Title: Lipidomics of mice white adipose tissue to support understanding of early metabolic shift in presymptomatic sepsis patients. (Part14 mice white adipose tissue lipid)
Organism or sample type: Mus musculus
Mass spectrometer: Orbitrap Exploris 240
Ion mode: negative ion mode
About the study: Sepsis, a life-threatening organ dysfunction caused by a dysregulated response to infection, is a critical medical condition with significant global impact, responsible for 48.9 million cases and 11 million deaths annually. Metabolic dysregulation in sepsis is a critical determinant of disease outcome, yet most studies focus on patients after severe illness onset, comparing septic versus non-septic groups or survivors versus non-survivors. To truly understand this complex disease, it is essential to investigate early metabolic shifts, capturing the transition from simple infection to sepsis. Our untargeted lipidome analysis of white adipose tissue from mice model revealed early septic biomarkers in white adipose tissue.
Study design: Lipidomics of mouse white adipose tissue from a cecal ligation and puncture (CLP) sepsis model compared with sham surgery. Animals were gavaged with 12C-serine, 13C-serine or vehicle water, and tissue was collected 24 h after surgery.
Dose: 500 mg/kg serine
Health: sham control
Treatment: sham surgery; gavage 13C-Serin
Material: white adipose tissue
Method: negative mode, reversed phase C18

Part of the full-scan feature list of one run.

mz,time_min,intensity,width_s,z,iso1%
792.596,13.16,1.9e5,5,1,52
1235.142,13.17,5.1e5,4,1,114
1146.093,13.17,3.2e5,5,1,86
683.172,13.17,3.0e5,3,-,-
741.599,13.17,2.6e5,6,1,35
310.931,13.17,2.4e5,18,-,-
698.589,13.17,2.3e5,4,1,71
724.609,13.18,8.9e5,8,1,59
1216.101,13.20,7.0e5,5,1,91
776.559,13.20,6.0e5,6,1,67
1238.143,13.20,6.0e5,9,1,93
1214.104,13.21,4.7e5,5,-,-
1214.253,13.21,4.3e5,5,-,-
1227.150,13.21,4.1e5,5,1,58
877.209,13.21,3.5e5,5,-,-
884.637,13.22,1.5e6,5,-,-
1125.269,13.22,1.2e6,5,1,103
203.074,13.22,7.5e5,5,-,-
955.120,13.22,5.6e5,6,1,48
878.217,13.22,5.2e5,4,-,-
1220.106,13.22,5.0e5,6,-,-
227.494,13.22,4.6e5,5,-,-
1249.172,13.22,4.6e5,6,1,80
800.625,13.22,4.4e5,5,-,-
803.196,13.22,3.9e5,6,-,-
1211.265,13.22,3.9e5,5,1,107
804.197,13.22,3.8e5,5,-,-
1119.203,13.23,1.1e6,4,-,-
1154.196,13.23,6.7e5,6,1,72
201.071,13.23,6.5e5,5,-,-
1215.105,13.23,5.7e5,5,-,-
953.122,13.23,5.1e5,6,-,-
982.117,13.23,4.2e5,6,1,95
981.116,13.23,3.2e5,8,-,-
1226.159,13.23,2.3e5,7,-,-
714.544,13.24,1.0e6,5,1,49
1001.172,13.24,9.6e5,3,1,71
880.529,13.24,9.1e5,5,1,56
942.499,13.24,8.0e5,5,1,53
1143.154,13.24,4.2e5,9,1,114
